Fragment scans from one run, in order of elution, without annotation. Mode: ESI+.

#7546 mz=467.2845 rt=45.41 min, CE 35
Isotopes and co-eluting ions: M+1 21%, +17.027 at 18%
tall (>30%)	275.1916,305.1515,338.2712,449.1310
medium (10-30%)	146.1185,258.1393,274.1473,276.1275,277.2419,287.1646,381.1682,450.3235
short (<10%)	192.9879,273.1244,335.2446,345.2303,423.1856,431.2457

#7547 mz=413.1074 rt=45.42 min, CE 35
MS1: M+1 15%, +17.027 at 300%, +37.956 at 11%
tall (>30%)	218.9460,299.0414,327.2026,339.9079,343.3065,367.3424,377.2607,380.2153,382.2682,394.2695,395.2498
medium (10-30%)	184.8094,213.2358,250.1765,353.1874,365.4048,383.0083,384.2026

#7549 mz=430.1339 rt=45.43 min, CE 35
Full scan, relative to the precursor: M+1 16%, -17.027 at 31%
tall (>30%)	230.9075,248.8162,376.8248,394.8972,412.2673,413.0302
medium (10-30%)	293.0923
short (<10%)	126.9383,144.9121,147.0276,188.9896,273.1366,307.1176,337.0764,358.8733,376.0833,393.2941,410.7491

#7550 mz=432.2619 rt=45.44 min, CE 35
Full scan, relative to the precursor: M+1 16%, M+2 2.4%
tall (>30%)	397.0167
short (<10%)	179.0875,235.1026,266.8727,278.7950,355.0530,414.8342

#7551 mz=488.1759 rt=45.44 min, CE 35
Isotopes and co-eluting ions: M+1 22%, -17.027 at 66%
tall (>30%)	289.0266,306.9325,469.7031
medium (10-30%)	163.0186,234.9965,239.0226,279.2711,366.9504,402.1300,444.1847
short (<10%)	146.9724,236.1540,271.1291,324.3118,397.1272,407.1077,442.2296,452.2147

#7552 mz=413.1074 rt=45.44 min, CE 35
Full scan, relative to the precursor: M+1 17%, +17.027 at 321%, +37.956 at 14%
tall (>30%)	353.2489,394.6947
medium (10-30%)	187.0326,190.1038,203.0895,242.2150,249.1808,254.1425,280.2026,307.3652,330.2507,349.2366,367.2531,371.2726,382.9601,384.9922,395.4057
short (<10%)	211.9969

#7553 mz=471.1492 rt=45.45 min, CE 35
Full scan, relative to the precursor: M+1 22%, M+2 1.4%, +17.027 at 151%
tall (>30%)	223.1555,427.2560,453.3509
medium (10-30%)	205.2472,308.1963,422.6893
short (<10%)	187.0060,204.1279,290.6967,309.1725,343.7216,349.1046,385.2156,405.8634,435.3492,443.2819,449.1838,452.2605

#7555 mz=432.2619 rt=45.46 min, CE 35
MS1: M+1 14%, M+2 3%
tall (>30%)	396.9634
short (<10%)	179.1318,190.9241,235.0846,266.9743,279.0872,355.0582,414.1699

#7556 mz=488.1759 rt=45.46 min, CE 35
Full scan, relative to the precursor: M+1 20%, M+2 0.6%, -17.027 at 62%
tall (>30%)	289.0832,307.0140,469.9309,470.6846
medium (10-30%)	162.9107,235.1380,279.0743,440.8286
short (<10%)	147.0218,190.9935,270.9670,288.3157,306.1727,309.3075,323.0840,434.3209,442.2979,460.4240

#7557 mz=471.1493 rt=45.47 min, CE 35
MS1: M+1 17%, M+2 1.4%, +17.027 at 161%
tall (>30%)	223.0939,427.1012
medium (10-30%)	204.9937,309.1948,379.1093,452.6601,453.3149
short (<10%)	163.1570,179.0493,231.1861,308.3129,321.3257,353.2451,379.9909,385.0706,396.4019,411.4286,439.0626

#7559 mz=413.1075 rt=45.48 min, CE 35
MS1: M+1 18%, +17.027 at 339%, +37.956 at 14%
tall (>30%)	223.2146,307.0817,323.2208,329.0120,367.8600,383.0073,385.4532,395.0804,395.7713,396.4153
medium (10-30%)	148.9423,174.9505,235.2000,265.0418,287.3270,331.4045,346.1013,399.1308

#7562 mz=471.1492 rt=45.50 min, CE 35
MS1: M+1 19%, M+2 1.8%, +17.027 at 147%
tall (>30%)	427.1195
medium (10-30%)	205.0542,223.0089,309.3690,365.0822,435.2013,453.3823
short (<10%)	157.1857,162.9926,289.2626,333.1238,335.3534,397.3055,409.4021,429.0545,439.1743,443.3909,456.1954

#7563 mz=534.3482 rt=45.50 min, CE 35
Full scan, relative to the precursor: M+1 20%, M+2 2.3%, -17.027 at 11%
tall (>30%)	517.1451
short (<10%)	176.9612,190.9063,221.0306,234.7508,265.0524,309.0768,322.8696,353.1396,429.2379,473.2413

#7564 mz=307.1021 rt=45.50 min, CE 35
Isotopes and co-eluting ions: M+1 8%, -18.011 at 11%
tall (>30%)	126.9116,205.0981,288.9653
medium (10-30%)	187.0388,270.8595
short (<10%)	99.1074,108.9470,144.8766,162.9671,177.0911,234.9956,243.1009,245.0254,252.9717

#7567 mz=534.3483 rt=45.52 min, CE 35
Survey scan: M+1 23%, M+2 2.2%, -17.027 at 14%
tall (>30%)	517.1683
short (<10%)	177.0740,190.9112,220.9918,234.7418,264.9842,309.1737,353.1659,366.8433,397.1761,411.0043,429.2275,473.3064

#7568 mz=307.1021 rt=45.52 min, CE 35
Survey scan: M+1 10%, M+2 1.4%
tall (>30%)	126.9842,204.9709,288.9766
medium (10-30%)	187.0510,270.9780
short (<10%)	97.0403,99.0099,109.0537,144.9464,162.9469,227.2198,243.0748,253.0353,279.1057

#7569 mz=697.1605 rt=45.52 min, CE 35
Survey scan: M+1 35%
tall (>30%)	317.0816,565.0889
short (<10%)	271.1425,302.1850,359.2243,449.1795,479.1775,521.1254,547.1055,611.0196,653.0682,679.1541

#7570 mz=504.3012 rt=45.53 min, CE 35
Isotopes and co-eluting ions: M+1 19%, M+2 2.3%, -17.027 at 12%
tall (>30%)	487.1151
medium (10-30%)	235.0411,278.9658,322.9921,441.1543
short (<10%)	146.9228,177.0314,191.1230,207.0744,253.1686,295.0847,309.1425,339.0605,367.0035,385.2769,411.2513,440.4915

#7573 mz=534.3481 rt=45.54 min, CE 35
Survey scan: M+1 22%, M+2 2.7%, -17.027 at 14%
tall (>30%)	517.1462
short (<10%)	177.0812,190.8301,221.0661,265.0630,309.0602,353.1218,397.1844,429.2536,473.1688,498.9702

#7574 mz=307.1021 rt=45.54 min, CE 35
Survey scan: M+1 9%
tall (>30%)	126.9887,204.9914,288.9516
medium (10-30%)	144.8690,162.9852,186.9612,271.0445
short (<10%)	99.0029,109.0158,227.0053,245.1153

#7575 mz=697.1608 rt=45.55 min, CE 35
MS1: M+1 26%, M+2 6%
tall (>30%)	317.0394,565.0930
short (<10%)	271.1146,302.0442,359.1754,449.1723,479.1001,521.1050,547.0289,610.5786,611.2054,653.1027

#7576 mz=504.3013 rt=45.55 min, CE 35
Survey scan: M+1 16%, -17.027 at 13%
tall (>30%)	487.1320
medium (10-30%)	235.1043,323.0604,441.1645
short (<10%)	147.0322,190.9121,207.2140,265.0256,279.0258,295.1326,339.0988,367.0697,385.1896,411.0623,429.2769,440.5242

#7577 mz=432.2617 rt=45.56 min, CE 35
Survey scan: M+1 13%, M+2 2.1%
tall (>30%)	398.0959
medium (10-30%)	397.4618
short (<10%)	235.0554,271.0614,279.1006,280.1706,355.9032,415.0114

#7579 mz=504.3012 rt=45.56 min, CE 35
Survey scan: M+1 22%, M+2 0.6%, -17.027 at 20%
tall (>30%)	487.1196
medium (10-30%)	234.9005,278.9902,322.9947,440.9450
short (<10%)	146.9923,177.1275,190.9096,206.9424,209.1012,220.9760,253.1774,295.0942,339.0584,366.9539,385.2083,410.9464,429.3253

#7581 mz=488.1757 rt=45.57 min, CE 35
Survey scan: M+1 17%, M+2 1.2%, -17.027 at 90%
tall (>30%)	327.2550,471.3241,474.5140
medium (10-30%)	235.1615,236.0317,270.7621,290.0974,297.3365,306.7809,307.7581,309.2034,311.2307,356.3572,397.7484,431.1865,441.1143,442.8766,445.3867

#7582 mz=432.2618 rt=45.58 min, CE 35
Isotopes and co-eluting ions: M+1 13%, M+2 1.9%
tall (>30%)	397.9118
short (<10%)	236.0807,271.0330,355.8039,415.0724

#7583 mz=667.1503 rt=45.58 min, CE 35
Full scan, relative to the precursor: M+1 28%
tall (>30%)	287.0654,535.0998
short (<10%)	419.0846,449.1689,491.1223,517.1321,581.0604,622.1841,648.3738

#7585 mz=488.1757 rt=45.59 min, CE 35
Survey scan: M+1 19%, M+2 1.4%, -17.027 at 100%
tall (>30%)	399.9717,445.2326,471.3174
medium (10-30%)	307.3714,325.0074,327.1370,365.4449,383.2715,461.2225,462.4051,472.1535
short (<10%)	241.2290,331.3834,361.1666,377.8197,401.1458,442.3652,459.2770

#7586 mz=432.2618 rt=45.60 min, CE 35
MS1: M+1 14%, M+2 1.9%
tall (>30%)	397.9234
medium (10-30%)	271.0138
short (<10%)	280.0997,312.2733,341.0080,355.9412,415.1746

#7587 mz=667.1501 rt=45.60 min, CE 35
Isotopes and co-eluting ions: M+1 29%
tall (>30%)	287.0883,535.0872
short (<10%)	419.2815,449.0103,465.2855,491.1477,517.1296,581.0144,622.1411,648.2139,649.2465

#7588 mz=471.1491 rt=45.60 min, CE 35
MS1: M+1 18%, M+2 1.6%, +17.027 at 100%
tall (>30%)	162.8812,289.0805,364.2520,397.0521,398.9792,409.8736,428.2508,435.7973,454.5568,456.8199,457.5102
medium (10-30%)	164.0658,274.2566,308.2035,325.0054,422.7227

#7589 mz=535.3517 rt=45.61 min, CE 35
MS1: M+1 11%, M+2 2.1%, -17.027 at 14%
tall (>30%)	517.2186,518.1668
medium (10-30%)	287.1164
short (<10%)	177.1155,178.0382,190.8691,220.9468,265.1122,266.0665,309.0547,323.0394,353.1603,354.2190,411.1110,429.1939,430.3457,449.1639,474.3448

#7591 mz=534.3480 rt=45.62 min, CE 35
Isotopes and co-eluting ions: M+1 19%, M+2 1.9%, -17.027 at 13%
tall (>30%)	517.2300,518.1519
medium (10-30%)	287.1244
short (<10%)	177.1654,190.8813,221.0882,265.0777,279.1572,309.1301,322.8787,353.1755,397.3407,429.2358,430.0392,449.2187,473.2448,474.3131,516.6274

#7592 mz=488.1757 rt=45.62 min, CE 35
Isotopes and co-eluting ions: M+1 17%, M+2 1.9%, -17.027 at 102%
tall (>30%)	297.0390,471.2422
medium (10-30%)	205.1779,222.9779,236.1881,289.7674,307.0635,307.8659,309.2714,324.9604,340.2582,386.3182,471.8616
short (<10%)	271.0642,288.8034,373.2697,447.5228,460.2866

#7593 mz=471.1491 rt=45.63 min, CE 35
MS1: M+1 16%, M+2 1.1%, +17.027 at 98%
tall (>30%)	276.3343,288.8834,307.0866,352.9562,372.2554,444.3885,454.3134,457.3167
medium (10-30%)	308.9404,310.0188,315.2156,325.0822,350.1732,414.2845,427.7736,441.0717

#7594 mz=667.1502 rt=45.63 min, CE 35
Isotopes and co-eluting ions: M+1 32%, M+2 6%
tall (>30%)	287.1401,535.1112
short (<10%)	419.1827,449.1322,465.2523,491.1625,517.2571,581.0617,622.1803,623.1130,648.2038,649.2319

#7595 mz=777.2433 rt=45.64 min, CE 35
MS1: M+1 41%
tall (>30%)	303.1382,379.1229,385.0634,416.2939,523.1565,583.1313,596.6976,601.3950,614.4923,615.1575,626.9296,645.2297,685.0795,696.8459,745.7824,759.4382
medium (10-30%)	722.4434,733.4036

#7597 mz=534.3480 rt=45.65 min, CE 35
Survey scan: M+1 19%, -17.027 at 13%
tall (>30%)	517.5791,518.2751
medium (10-30%)	287.1527
short (<10%)	177.0358,178.0844,221.0302,265.2757,266.2172,309.1049,310.2434,323.9752,354.0953,398.3350,429.6926,430.3475,449.1339,474.2601,499.8491

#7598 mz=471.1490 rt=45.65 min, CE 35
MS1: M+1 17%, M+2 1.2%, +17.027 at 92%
tall (>30%)	288.7831,290.1055,310.0901,311.0637,333.0839,341.0696,374.4399,408.4846,428.8385,429.5166,436.2729,453.9282
medium (10-30%)	201.1645,205.1885,283.8071

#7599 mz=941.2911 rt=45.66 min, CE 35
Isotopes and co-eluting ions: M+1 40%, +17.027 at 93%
tall (>30%)	583.4123,758.9927
medium (10-30%)	528.2839,771.7302,923.7099

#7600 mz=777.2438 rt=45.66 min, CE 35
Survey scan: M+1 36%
tall (>30%)	615.2636,741.1426,758.5101,759.3934
medium (10-30%)	237.1403,412.9758,416.8739,420.2629,433.3086,448.2662,511.1894,613.8279,627.3347,645.2366,687.3471,691.6808,694.1514,740.4005

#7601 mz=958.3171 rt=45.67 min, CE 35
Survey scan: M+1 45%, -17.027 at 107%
tall (>30%)	360.6477,440.5681,647.3792,743.4536,752.7554

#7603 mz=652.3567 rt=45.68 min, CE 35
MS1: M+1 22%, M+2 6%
tall (>30%)	598.9957
medium (10-30%)	235.0197,598.2282
short (<10%)	191.0382,203.0845,248.9966,272.0469,279.0012,293.0733,323.1996,337.0400,366.9992,380.9288,511.0855,520.1982,557.1258,571.3469,634.4342

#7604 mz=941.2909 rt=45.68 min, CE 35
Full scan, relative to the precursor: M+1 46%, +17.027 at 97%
tall (>30%)	528.9027

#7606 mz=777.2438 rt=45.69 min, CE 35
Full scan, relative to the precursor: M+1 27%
tall (>30%)	686.0834,733.4069,740.9972,759.2000
medium (10-30%)	251.2394,282.2598,295.1751,495.4456,567.2874,579.4561,583.7156,614.1002,615.2023,645.3339,648.1161,718.4470,731.1346,745.1786

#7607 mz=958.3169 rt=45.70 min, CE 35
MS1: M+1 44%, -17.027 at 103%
tall (>30%)	525.6804,601.3428,781.6494,824.3240
medium (10-30%)	796.7952

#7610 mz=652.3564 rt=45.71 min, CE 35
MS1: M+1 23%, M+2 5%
tall (>30%)	598.9329
short (<10%)	191.0024,203.0853,204.9313,234.9405,248.9866,279.0063,293.0622,323.0942,335.0407,336.9608,367.0487,378.8627,381.0101,510.9222,556.9437,571.1308,634.2654

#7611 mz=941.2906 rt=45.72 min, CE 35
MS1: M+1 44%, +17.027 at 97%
tall (>30%)	528.9276,715.0002
medium (10-30%)	897.5228

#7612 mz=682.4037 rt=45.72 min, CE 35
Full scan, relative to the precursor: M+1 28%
tall (>30%)	629.1966
medium (10-30%)	235.0105,279.0023,322.9512,587.0687,628.5276
short (<10%)	190.9110,276.9996,321.0998,365.0956,367.0819,411.0707,455.1161,542.8549

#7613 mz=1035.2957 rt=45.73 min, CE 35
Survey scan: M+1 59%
tall (>30%)	642.2074,710.3156,873.2366,1017.6863

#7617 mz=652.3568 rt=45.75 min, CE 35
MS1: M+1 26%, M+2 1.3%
tall (>30%)	599.0227
medium (10-30%)	235.0322,598.3569
short (<10%)	191.0647,202.9927,204.9790,248.9177,279.0110,293.1153,322.9995,335.1530,337.0359,381.1726,424.9111,510.8546,556.9335,571.0902,634.2595

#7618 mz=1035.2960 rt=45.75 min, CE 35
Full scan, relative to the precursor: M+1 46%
tall (>30%)	872.9520,931.3307

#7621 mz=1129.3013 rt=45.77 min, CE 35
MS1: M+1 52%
tall (>30%)	1111.8269

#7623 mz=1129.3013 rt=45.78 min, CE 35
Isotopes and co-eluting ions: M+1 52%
tall (>30%)	652.7021,720.0472,1112.5886

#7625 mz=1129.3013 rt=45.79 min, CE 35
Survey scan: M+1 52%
tall (>30%)	582.4418,631.2905
medium (10-30%)	780.4974,939.3903,951.2458,998.0638,1114.1184

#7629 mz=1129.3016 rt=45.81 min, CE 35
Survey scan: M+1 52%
tall (>30%)	430.4479,847.2245,967.6022,997.5681,1111.2983,1112.6060

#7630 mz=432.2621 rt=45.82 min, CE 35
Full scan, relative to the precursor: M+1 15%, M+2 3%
tall (>30%)	397.1283
medium (10-30%)	396.3765
short (<10%)	235.0505,354.9890,364.9271,366.0037

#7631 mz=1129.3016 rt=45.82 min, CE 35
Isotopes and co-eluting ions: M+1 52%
tall (>30%)	1028.5620
medium (10-30%)	446.2519,631.1791

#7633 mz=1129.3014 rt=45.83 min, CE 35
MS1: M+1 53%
tall (>30%)	468.2027,846.8995,918.1630,1002.9454,1044.5664,1111.5793
medium (10-30%)	967.4695,1098.3987

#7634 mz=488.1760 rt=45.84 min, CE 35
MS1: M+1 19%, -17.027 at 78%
tall (>30%)	307.0259,470.3516,470.9744
medium (10-30%)	147.1383,190.9154,288.8946,386.4324,442.1537,452.9345,456.1754,469.1809
short (<10%)	162.8523,279.0438,280.1130,324.0578,361.7168,367.1457,412.2709

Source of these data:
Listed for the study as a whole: Petroselinum crispum, blank sample
Instrument: LTQ-FT (Thermo Fisher Scientific)
Sample: organism: Petroselinum crispum; cultivar: Paramount; treatment: greenhouse grown; tissue: shoot
Data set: LC-MS analysis of parsley
Repository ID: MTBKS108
